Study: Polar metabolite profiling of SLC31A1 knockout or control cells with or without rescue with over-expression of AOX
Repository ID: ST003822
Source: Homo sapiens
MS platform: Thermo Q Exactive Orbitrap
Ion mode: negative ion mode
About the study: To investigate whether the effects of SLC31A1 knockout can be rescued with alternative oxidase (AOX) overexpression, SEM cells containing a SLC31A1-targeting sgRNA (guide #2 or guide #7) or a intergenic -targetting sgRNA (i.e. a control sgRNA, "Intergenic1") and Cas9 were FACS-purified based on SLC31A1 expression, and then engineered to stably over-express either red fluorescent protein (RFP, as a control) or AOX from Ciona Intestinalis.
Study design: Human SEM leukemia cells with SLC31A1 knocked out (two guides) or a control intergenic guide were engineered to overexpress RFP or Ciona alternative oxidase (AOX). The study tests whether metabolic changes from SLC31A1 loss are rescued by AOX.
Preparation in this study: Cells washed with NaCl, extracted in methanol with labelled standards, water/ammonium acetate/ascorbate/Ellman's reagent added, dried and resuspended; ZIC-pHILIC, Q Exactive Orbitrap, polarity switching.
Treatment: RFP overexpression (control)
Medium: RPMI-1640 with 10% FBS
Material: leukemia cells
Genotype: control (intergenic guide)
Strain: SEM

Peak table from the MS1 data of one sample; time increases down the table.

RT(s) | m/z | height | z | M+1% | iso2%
102 | 806.597 | 1.4e5 | - | - | -
102 | 778.567 | 1.3e5 | 1 | 53 | -
102 | 213.186 | 7.5e4 | - | - | -
102 | 761.552 | 7.2e4 | - | - | -
102 | 91.178 | 6.8e4 | - | - | -
102 | 506.290 | 6.6e4 | - | - | -
103 | 249.150 | 7.5e4 | - | - | -
103 | 860.616 | 1.5e5 | 1 | 55 | -
103 | 171.067 | 9.3e4 | - | - | -
103 | 673.487 | 7.6e4 | - | - | -
103 | 699.501 | 7.4e4 | - | - | -
103 | 116.929 | 6.6e4 | - | - | -
104 | 383.008 | 8.3e4 | - | - | -
105 | 138.020 | 7.8e5 | 1 | 7 | -
105 | 80.965 | 5.8e5 | - | - | -
105 | 498.289 | 1.5e5 | 1 | 24 | -
105 | 205.160 | 1.5e5 | - | - | -
105 | 142.999 | 8.6e4 | - | - | -
105 | 616.475 | 7.3e4 | - | - | -
106 | 128.035 | 5.6e5 | - | - | -
106 | 584.359 | 1.7e5 | - | - | -
106 | 334.096 | 1.7e5 | - | - | -
106 | 765.575 | 9.7e4 | - | - | -
108 | 157.124 | 1.4e6 | 1 | 10 | -
108 | 88.988 | 9.1e4 | - | - | -
108 | 332.975 | 8.0e4 | - | - | -
108 | 874.623 | 7.3e4 | - | - | -
108 | 257.982 | 7.0e4 | - | - | -
109 | 585.362 | 6.6e4 | - | - | -
109 | 192.049 | 1.2e6 | 1 | 12 | 5
109 | 548.966 | 4.7e5 | - | - | -
109 | 768.557 | 1.2e5 | 1 | 50 | -
109 | 639.902 | 1.0e5 | - | - | -
109 | 503.973 | 9.8e4 | - | - | -
109 | 556.328 | 9.7e4 | - | - | -
110 | 289.102 | 2.5e5 | - | - | -
111 | 333.092 | 8.1e5 | - | - | -
111 | 848.609 | 4.9e5 | 1 | 48 | -
111 | 456.975 | 2.3e5 | - | - | -
111 | 550.963 | 1.8e5 | - | - | -
111 | 251.483 | 1.5e5 | - | - | -
111 | 154.003 | 1.1e5 | - | - | -
111 | 776.564 | 8.6e4 | - | - | -
111 | 863.571 | 8.3e4 | - | - | -
112 | 458.971 | 1.1e5 | - | - | -
112 | 393.022 | 1.6e5 | - | - | -
114 | 349.978 | 1.5e5 | - | - | -
114 | 352.982 | 1.2e5 | - | - | -
114 | 416.948 | 7.0e4 | - | - | -
114 | 154.996 | 6.8e4 | - | - | -
115 | 379.073 | 9.1e4 | - | - | -
115 | 378.987 | 2.3e5 | - | - | -
115 | 129.031 | 1.1e5 | - | - | -
115 | 379.203 | 8.3e4 | - | - | -
116 | 551.960 | 6.8e4 | - | - | -
117 | 153.031 | 9.8e4 | - | - | -
117 | 226.181 | 9.4e4 | - | - | -
117 | 163.025 | 6.6e4 | - | - | -
118 | 379.027 | 1.1e5 | - | - | -
118 | 422.958 | 1.0e5 | - | - | -
118 | 379.040 | 8.9e4 | - | - | -
118 | 790.550 | 6.9e4 | - | - | -
118 | 239.140 | 6.7e4 | - | - | -
119 | 456.972 | 2.4e5 | - | - | -
120 | 143.108 | 7.6e5 | - | - | -
120 | 138.020 | 7.6e5 | - | - | -
120 | 350.985 | 1.3e5 | - | - | -
120 | 506.979 | 1.2e5 | - | - | -
120 | 154.004 | 9.1e4 | - | - | -
120 | 194.989 | 8.6e4 | - | - | -
120 | 135.971 | 8.2e4 | - | - | -
120 | 221.082 | 6.6e4 | - | - | -
121 | 323.035 | 8.9e4 | - | - | -
121 | 422.769 | 7.1e4 | - | - | -
121 | 378.814 | 6.9e4 | - | - | -
123 | 242.176 | 7.6e5 | 1 | 15 | -
123 | 135.030 | 5.2e5 | - | - | -
123 | 171.139 | 4.8e5 | - | - | -
123 | 120.999 | 1.7e5 | - | - | -
123 | 198.955 | 8.0e4 | - | - | -
124 | 209.009 | 2.7e5 | - | - | -
124 | 212.012 | 1.3e5 | - | - | -
124 | 197.996 | 1.2e5 | - | - | -
124 | 302.061 | 1.0e5 | - | - | -
124 | 354.963 | 8.2e4 | - | - | -
124 | 172.958 | 7.1e4 | - | - | -
124 | 458.058 | 6.8e4 | - | - | -
125 | 393.982 | 1.0e5 | - | - | -
126 | 744.558 | 2.0e5 | 1 | 50 | -
126 | 346.051 | 1.9e5 | 1 | 24 | -
126 | 295.898 | 1.1e5 | - | - | -
126 | 185.987 | 8.9e4 | - | - | -
127 | 457.054 | 3.2e5 | - | - | -
127 | 279.045 | 2.6e5 | - | - | -
127 | 116.035 | 9.7e4 | - | - | -
127 | 201.114 | 9.2e4 | - | - | -
127 | 173.009 | 9.2e4 | - | - | -
127 | 163.077 | 9.0e4 | - | - | -
127 | 71.890 | 8.7e4 | - | - | -
127 | 123.009 | 8.5e4 | - | - | -
127 | 100.986 | 7.4e4 | - | - | -
127 | 804.581 | 6.9e4 | - | - | -
127 | 258.921 | 6.8e4 | - | - | -
129 | 448.307 | 8.2e4 | - | - | -
129 | 177.092 | 8.2e4 | - | - | -
129 | 144.111 | 8.1e4 | - | - | -
129 | 213.186 | 7.4e4 | - | - | -
129 | 153.023 | 6.6e4 | - | - | -
130 | 138.020 | 1.6e6 | - | - | -
130 | 96.009 | 9.4e4 | - | - | -
130 | 130.931 | 9.1e4 | - | - | -
130 | 148.946 | 9.1e4 | - | - | -
130 | 482.254 | 9.1e4 | - | - | -
132 | 129.092 | 6.0e5 | 1 | 13 | -
132 | 171.103 | 2.5e5 | - | - | -
132 | 179.056 | 2.1e5 | - | - | -
132 | 149.042 | 1.3e5 | - | - | -
132 | 182.038 | 9.3e4 | - | - | -
132 | 318.986 | 7.7e4 | - | - | -
132 | 426.995 | 7.5e4 | - | - | -
132 | 137.941 | 7.3e4 | - | - | -
132 | 199.098 | 6.9e4 | - | - | -
133 | 161.036 | 1.2e6 | 1 | 11 | -
133 | 199.976 | 8.3e5 | 1 | 10 | 24
133 | 148.988 | 3.0e5 | - | - | -
133 | 182.046 | 2.6e5 | - | - | -
133 | 141.983 | 2.4e5 | - | - | -
133 | 236.002 | 2.3e5 | - | - | -
133 | 503.981 | 2.2e5 | 1 | 25 | -
133 | 197.013 | 2.0e5 | - | - | -
133 | 192.013 | 1.7e5 | - | - | -
133 | 168.984 | 9.1e4 | - | - | -
133 | 279.992 | 8.6e4 | - | - | -
133 | 196.007 | 6.9e4 | - | - | -
134 | 277.029 | 2.3e5 | 1 | 8 | -
135 | 125.988 | 7.8e5 | - | - | -
135 | 126.996 | 5.7e5 | - | - | -
135 | 178.984 | 3.7e5 | - | - | -
135 | 179.000 | 3.1e5 | - | - | -
135 | 127.985 | 2.9e5 | - | - | -
135 | 180.996 | 2.7e5 | - | - | -
135 | 123.010 | 1.9e5 | - | - | -
135 | 128.993 | 1.9e5 | - | - | -
135 | 130.017 | 1.2e5 | - | - | -
135 | 228.161 | 1.1e5 | - | - | -
135 | 849.005 | 1.1e5 | - | - | -
135 | 199.010 | 8.6e4 | - | - | -
135 | 154.088 | 8.5e4 | - | - | -
135 | 194.006 | 8.0e4 | - | - | -
135 | 195.012 | 7.3e4 | - | - | -
135 | 223.028 | 7.3e4 | - | - | -
135 | 850.616 | 6.9e4 | - | - | -
136 | 129.056 | 9.0e5 | - | - | -
136 | 115.076 | 7.7e5 | - | - | -
136 | 649.989 | 1.5e5 | - | - | -
136 | 185.119 | 1.0e5 | - | - | -
136 | 151.051 | 9.9e4 | - | - | -
136 | 661.058 | 8.4e4 | 1 | 52 | -
136 | 120.995 | 8.3e4 | - | - | -
137 | 237.052 | 3.2e5 | 1 | 10 | -
137 | 461.041 | 1.8e5 | - | - | -
138 | 178.984 | 3.7e5 | - | - | -
138 | 148.988 | 3.4e5 | - | - | -
138 | 147.987 | 8.4e4 | - | - | -
138 | 136.054 | 7.4e4 | - | - | -
139 | 121.997 | 8.0e4 | - | - | -
141 | 794.560 | 6.9e4 | - | - | -
141 | 152.035 | 6.8e4 | - | - | -
142 | 149.000 | 3.4e5 | - | - | -
142 | 121.041 | 3.3e5 | - | - | -
142 | 178.928 | 1.9e5 | - | - | -
142 | 123.010 | 1.8e5 | - | - | -
142 | 182.987 | 1.4e5 | - | - | -
142 | 174.997 | 1.4e5 | - | - | -
142 | 178.979 | 1.0e5 | - | - | -
142 | 179.017 | 7.8e4 | - | - | -
144 | 179.000 | 3.8e5 | - | - | -
144 | 149.000 | 2.7e5 | - | - | -
144 | 148.946 | 1.5e5 | - | - | -
144 | 121.998 | 9.2e4 | - | - | -
144 | 173.119 | 8.4e4 | - | - | -
144 | 187.098 | 7.4e4 | - | - | -
144 | 116.035 | 7.0e4 | - | - | -
145 | 133.995 | 4.1e5 | - | - | -
145 | 178.986 | 4.0e5 | - | - | -
145 | 381.981 | 3.2e5 | - | - | -
145 | 149.036 | 1.8e5 | - | - | -
145 | 185.082 | 1.0e5 | - | - | -
145 | 132.987 | 9.0e4 | - | - | -
145 | 225.981 | 8.9e4 | - | - | -
145 | 350.985 | 8.4e4 | - | - | -
147 | 151.005 | 5.0e5 | - | - | -
147 | 148.988 | 3.8e5 | - | - | -
147 | 123.010 | 2.4e5 | - | - | -
147 | 163.985 | 1.3e5 | - | - | -
147 | 171.067 | 1.3e5 | - | - | -
147 | 130.017 | 1.2e5 | - | - | -
147 | 818.560 | 1.2e5 | - | - | -
147 | 120.994 | 1.1e5 | - | - | -
147 | 413.943 | 1.0e5 | 1 | 16 | -
147 | 793.549 | 9.4e4 | - | - | -
147 | 262.941 | 8.6e4 | - | - | -
147 | 764.530 | 8.3e4 | - | - | -
147 | 194.007 | 7.4e4 | - | - | -
148 | 165.067 | 4.0e5 | - | - | -
148 | 149.994 | 3.8e5 | - | - | -
148 | 221.082 | 7.0e4 | - | - | -
150 | 126.012 | 6.7e5 | 1 | 7 | 35
150 | 148.024 | 2.6e5 | - | - | -
150 | 192.067 | 2.0e5 | - | - | -
150 | 223.980 | 1.2e5 | - | - | -
150 | 153.031 | 9.8e4 | - | - | -
150 | 197.996 | 8.7e4 | - | - | -
150 | 484.927 | 6.8e4 | - | - | -
150 | 669.973 | 6.6e4 | - | - | -
151 | 261.937 | 6.6e5 | - | - | -
151 | 91.022 | 5.4e5 | - | - | -
151 | 151.994 | 2.4e5 | - | - | -
151 | 116.014 | 1.1e5 | - | - | -
151 | 120.995 | 1.1e5 | - | - | -
151 | 446.939 | 9.5e4 | - | - | -
153 | 143.108 | 4.7e5 | - | - | -
153 | 149.000 | 3.8e5 | - | - | -
153 | 449.970 | 2.2e5 | - | - | -
153 | 364.062 | 1.8e5 | - | - | -
153 | 173.002 | 1.4e5 | - | - | -
153 | 151.040 | 9.2e4 | - | - | -
153 | 99.020 | 7.6e4 | - | - | -
153 | 147.987 | 7.0e4 | - | - | -
154 | 194.007 | 8.6e4 | - | - | -
154 | 121.998 | 7.4e4 | - | - | -
155 | 668.970 | 1.3e5 | - | - | -
156 | 468.954 | 5.3e5 | - | - | -
156 | 113.024 | 4.6e5 | - | - | -
156 | 93.035 | 2.1e5 | - | - | -
156 | 131.071 | 9.1e4 | - | - | -
156 | 440.955 | 7.6e4 | - | - | -
156 | 429.023 | 7.0e4 | - | - | -
157 | 157.087 | 1.5e5 | - | - | -
157 | 185.112 | 1.3e5 | - | - | -
157 | 132.930 | 1.0e5 | - | - | -
157 | 442.933 | 6.9e4 | - | - | -
159 | 179.989 | 4.3e5 | - | - | -
159 | 123.011 | 2.2e5 | - | - | -
159 | 120.994 | 1.2e5 | - | - | -
159 | 84.009 | 9.7e4 | - | - | -
159 | 153.031 | 9.6e4 | - | - | -
159 | 142.999 | 7.7e4 | - | - | -
159 | 178.051 | 7.1e4 | - | - | -
160 | 178.984 | 4.5e5 | - | - | -
160 | 148.988 | 3.7e5 | - | - | -
160 | 192.999 | 1.1e5 | - | - | -
160 | 112.999 | 1.0e5 | - | - | -
160 | 71.890 | 1.0e5 | - | - | -
160 | 822.584 | 9.7e4 | - | - | -
160 | 745.562 | 8.6e4 | - | - | -
160 | 806.597 | 7.7e4 | - | - | -
160 | 177.031 | 6.7e4 | - | - | -
160 | 119.035 | 6.6e4 | - | - | -
162 | 130.931 | 2.7e5 | - | - | -
162 | 149.042 | 1.8e5 | - | - | -
162 | 150.998 | 1.3e5 | - | - | -
162 | 415.008 | 1.0e5 | 1 | 36 | -
162 | 348.978 | 7.6e4 | - | - | -
162 | 137.998 | 7.2e4 | - | - | -
163 | 101.061 | 4.5e5 | - | - | -
163 | 353.050 | 3.6e5 | - | - | -
163 | 179.056 | 2.7e5 | - | - | -
163 | 407.002 | 2.3e5 | 1 | 31 | -
163 | 162.993 | 2.0e5 | - | - | -
163 | 166.985 | 1.6e5 | - | - | -
163 | 533.992 | 1.6e5 | 1 | 37 | 10
163 | 100.040 | 1.4e5 | - | - | -
163 | 224.986 | 1.2e5 | - | - | -
163 | 116.014 | 1.0e5 | - | - | -
163 | 310.003 | 9.1e4 | - | - | -
163 | 886.560 | 8.9e4 | - | - | -
163 | 147.987 | 8.2e4 | - | - | -
163 | 99.045 | 7.5e4 | - | - | -
163 | 114.020 | 7.0e4 | - | - | -
163 | 182.987 | 6.9e4 | - | - | -
163 | 251.483 | 6.9e4 | - | - | -
165 | 448.967 | 1.1e6 | - | - | -
165 | 224.978 | 7.3e5 | - | - | -
165 | 165.997 | 3.6e5 | - | - | -
165 | 152.971 | 2.4e5 | - | - | -
165 | 399.058 | 1.2e5 | - | - | -
165 | 143.035 | 9.1e4 | - | - | -
165 | 722.517 | 7.4e4 | - | - | -
166 | 121.030 | 1.0e6 | 1 | 7 | -
166 | 178.984 | 5.0e5 | - | - | -
166 | 148.988 | 3.6e5 | - | - | -
166 | 148.946 | 1.6e5 | - | - | -
166 | 178.929 | 1.6e5 | - | - | -
166 | 89.027 | 1.1e5 | - | - | -
166 | 123.902 | 7.1e4 | - | - | -
168 | 194.011 | 1.4e6 | - | - | -
168 | 220.019 | 1.3e6 | - | - | -
168 | 223.986 | 1.2e6 | - | - | -
168 | 122.995 | 6.5e5 | - | - | -
168 | 490.882 | 3.8e5 | 1 | 20 | 26
168 | 366.970 | 3.4e5 | - | - | -
168 | 397.947 | 2.9e5 | - | - | -
168 | 124.003 | 2.4e5 | - | - | -
168 | 190.055 | 2.1e5 | - | - | -
168 | 138.002 | 1.3e5 | - | - | -
168 | 469.957 | 9.2e4 | - | - | -
168 | 354.053 | 9.1e4 | - | - | -
168 | 209.003 | 7.8e4 | - | - | -
168 | 222.015 | 7.5e4 | - | - | -
168 | 335.009 | 6.9e4 | - | - | -
169 | 378.988 | 3.3e5 | - | - | -
169 | 244.986 | 9.9e4 | - | - | -
169 | 116.035 | 9.8e4 | - | - | -
169 | 88.988 | 8.5e4 | - | - | -
169 | 194.007 | 7.7e4 | - | - | -
171 | 346.981 | 6.7e4 | - | - | -
171 | 321.966 | 1.4e5 | - | - | -
171 | 143.072 | 1.3e5 | - | - | -
171 | 213.041 | 1.0e5 | - | - | -
171 | 186.114 | 9.4e4 | - | - | -
171 | 179.017 | 9.3e4 | - | - | -
171 | 480.891 | 8.6e4 | 1 | 15 | -
172 | 122.991 | 7.0e5 | - | - | -
172 | 145.014 | 4.0e5 | - | - | -
172 | 157.051 | 1.0e5 | - | - | -
172 | 223.025 | 9.8e4 | - | - | -
174 | 319.970 | 1.3e6 | 1 | 14 | -
174 | 257.031 | 5.4e5 | 1 | 11 | -
174 | 178.928 | 1.7e5 | - | - | -
174 | 150.998 | 1.2e5 | - | - | -
174 | 287.041 | 9.0e4 | - | - | -
174 | 142.999 | 8.0e4 | - | - | -
175 | 370.931 | 7.1e4 | - | - | -
176 | 166.999 | 5.2e5 | - | - | -
176 | 153.992 | 3.3e5 | - | - | -
176 | 137.025 | 2.3e5 | - | - | -
176 | 462.901 | 2.1e5 | - | - | -
176 | 148.946 | 1.7e5 | - | - | -
176 | 204.981 | 1.5e5 | - | - | -
176 | 223.980 | 1.2e5 | - | - | -
176 | 500.921 | 1.1e5 | - | - | -
176 | 173.009 | 1.0e5 | - | - | -
176 | 117.056 | 9.8e4 | - | - | -
176 | 71.890 | 8.9e4 | - | - | -
176 | 694.895 | 7.2e4 | - | - | -
176 | 224.003 | 6.6e4 | - | - | -
177 | 364.990 | 1.5e5 | - | - | -
177 | 167.994 | 1.1e6 | - | - | -
177 | 178.999 | 4.0e5 | - | - | -
177 | 186.005 | 1.4e5 | - | - | -
177 | 177.997 | 9.4e4 | - | - | -
177 | 288.016 | 7.5e4 | - | - | -
177 | 99.045 | 7.3e4 | - | - | -
179 | 124.991 | 1.5e6 | - | - | -
179 | 290.979 | 3.6e5 | - | - | -
179 | 151.998 | 2.8e5 | - | - | -
179 | 221.022 | 1.6e5 | - | - | -
179 | 225.041 | 7.4e4 | - | - | -
179 | 818.561 | 6.6e4 | - | - | -
180 | 364.988 | 2.9e5 | - | - | -
180 | 392.987 | 2.6e5 | - | - | -
180 | 117.019 | 5.6e5 | - | - | -
180 | 169.015 | 1.9e5 | - | - | -
180 | 149.043 | 1.6e5 | - | - | -
180 | 148.944 | 1.2e5 | - | - | -
180 | 196.007 | 1.1e5 | - | - | -
180 | 146.025 | 1.1e5 | - | - | -
180 | 141.020 | 1.0e5 | - | - | -
180 | 297.047 | 8.2e4 | - | - | -
181 | 448.921 | 2.6e5 | 1 | 20 | -
181 | 383.948 | 1.3e5 | - | - | -
182 | 123.008 | 6.0e5 | - | - | -
182 | 367.971 | 4.5e5 | - | - | -
182 | 136.004 | 2.7e5 | - | - | -
182 | 106.996 | 2.0e5 | - | - | -
182 | 427.173 | 1.7e5 | - | - | -
182 | 115.040 | 1.6e5 | - | - | -
182 | 153.988 | 1.5e5 | - | - | -
182 | 404.930 | 1.5e5 | - | - | -
182 | 672.910 | 1.2e5 | - | - | -
182 | 151.001 | 1.2e5 | - | - | -
182 | 123.056 | 1.1e5 | - | - | -
182 | 155.989 | 8.9e4 | - | - | -
182 | 139.004 | 7.3e4 | - | - | -
182 | 248.080 | 6.9e4 | - | - | -
183 | 117.019 | 1.1e6 | - | - | -
183 | 135.030 | 1.0e6 | - | - | -
183 | 147.030 | 4.3e5 | - | - | -
183 | 109.041 | 1.7e5 | - | - | -
183 | 89.027 | 1.6e5 | - | - | -
183 | 121.998 | 1.4e5 | - | - | -
183 | 98.025 | 1.4e5 | - | - | -
183 | 821.579 | 1.2e5 | - | - | -
183 | 233.155 | 7.4e4 | - | - | -
184 | 229.036 | 6.6e4 | - | - | -
185 | 89.024 | 1.1e6 | - | - | -
185 | 161.009 | 5.7e5 | - | - | -
185 | 260.923 | 2.9e5 | - | - | -
185 | 171.030 | 2.1e5 | - | - | -
